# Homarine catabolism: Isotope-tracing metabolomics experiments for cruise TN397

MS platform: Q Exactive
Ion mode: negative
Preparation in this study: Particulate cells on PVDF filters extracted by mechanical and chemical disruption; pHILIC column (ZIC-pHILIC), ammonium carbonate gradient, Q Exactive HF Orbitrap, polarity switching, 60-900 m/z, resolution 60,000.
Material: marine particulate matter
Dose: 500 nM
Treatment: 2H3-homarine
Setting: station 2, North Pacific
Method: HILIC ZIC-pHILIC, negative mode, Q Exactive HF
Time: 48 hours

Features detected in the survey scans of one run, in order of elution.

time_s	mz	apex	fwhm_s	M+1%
736	154.0113	1.0e5	8	-
737	61.0013	2.6e5	8	-
737	244.0590	2.1e5	23	-
737	172.0094	7.5e4	17	-
737	187.9871	4.7e4	11	-
738	182.0581	1.4e5	21	-
738	115.0291	5.7e4	7	-
738	174.0666	5.0e4	43	-
738	94.9307	4.8e4	13	-
739	166.0285	7.4e4	10	-
739	145.0688	6.4e4	14	-
739	130.9563	5.6e4	31	-
739	157.0113	5.1e4	34	-
740	98.0236	2.0e5	91	-
740	168.0422	5.0e4	14	-
740	188.0572	4.9e4	8	-
741	122.0349	2.2e5	9	-
741	273.0384	9.2e4	11	-
741	215.0094	5.1e4	31	-
741	209.9337	4.6e4	14	-
742	93.0002	5.9e4	34	-
743	116.9274	1.8e5	210	-
743	173.9568	1.5e5	39	-
744	154.9465	4.5e5	37	-
744	159.0292	8.7e4	20	-
744	155.9461	5.9e4	26	-
745	61.0041	7.1e4	14	-
746	78.9579	1.5e5	34	-
746	191.0932	5.2e4	16	-
746	107.0369	4.8e4	8	-
746	61.0063	4.7e4	4	-
746	116.0343	4.7e4	10	-
746	205.0718	4.7e4	12	-
747	122.0349	2.7e5	4	-
747	137.0459	5.0e4	8	-
747	179.0566	4.9e4	9	-
748	286.9120	6.4e4	34	-
748	161.0825	6.4e4	30	-
748	94.0399	4.5e4	6	-
749	232.9245	1.4e5	22	-
749	134.9596	1.3e5	29	-
749	174.9541	1.1e5	40	-
749	235.9533	8.6e4	45	-
749	61.0270	7.2e4	8	-
749	310.9024	5.1e4	17	-
750	76.9868	2.5e5	8	-
750	61.0359	1.2e5	37	-
750	174.0401	9.0e4	12	-
750	112.0141	6.3e4	42	-
750	94.0035	5.4e4	12	-
750	167.0568	4.7e4	7	-
754	61.0267	1.0e5	22	-
755	117.0181	5.4e5	5	-
755	306.0499	1.1e5	15	-
755	95.9750	6.8e4	56	-
755	245.1143	5.9e4	9	-
757	61.0430	5.8e4	41	-
757	103.0389	4.9e4	29	-
758	129.0183	1.5e5	17	-
758	158.0715	4.5e4	9	-
759	134.0462	7.7e4	22	-
759	316.0453	5.7e4	8	-
760	258.0384	6.6e4	12	-
761	61.2215	4.8e4	11	-
761	61.0049	4.7e4	10	-
761	112.0142	4.5e4	10	-
762	95.9790	4.5e5	40	-
762	73.0283	3.0e5	153	-
764	229.0482	7.1e4	6	-
765	61.0174	4.4e5	14	-
765	99.0076	7.8e4	16	-
765	203.0933	4.9e4	34	-
766	68.0129	5.0e5	32	-
766	120.0556	4.8e5	49	-
766	136.0506	4.6e5	24	-
766	131.0354	3.9e5	18	-
766	122.0349	3.8e5	24	-
766	134.0350	3.7e5	18	-
766	193.0713	2.5e5	12	-
766	198.0780	1.6e5	6	-
766	146.0714	1.5e5	17	-
766	61.0368	9.1e4	17	-
766	198.0531	8.1e4	9	-
766	174.0778	7.1e4	9	-
766	146.0543	7.0e4	7	-
766	191.0932	6.9e4	8	-
766	148.0323	6.3e4	18	-
766	200.0937	6.1e4	12	-
766	185.0825	5.9e4	21	-
766	125.0710	4.7e4	9	-
767	167.9965	4.6e5	11	-
767	110.0349	3.4e5	45	-
767	99.0188	2.4e5	128	-
767	142.0401	7.3e4	9	-
767	162.0777	7.1e4	14	-
767	143.0352	6.7e4	8	-
767	137.0458	6.6e4	19	-
767	151.0616	6.5e4	24	-
767	174.0665	6.1e4	9	-
767	179.0565	5.4e4	12	-
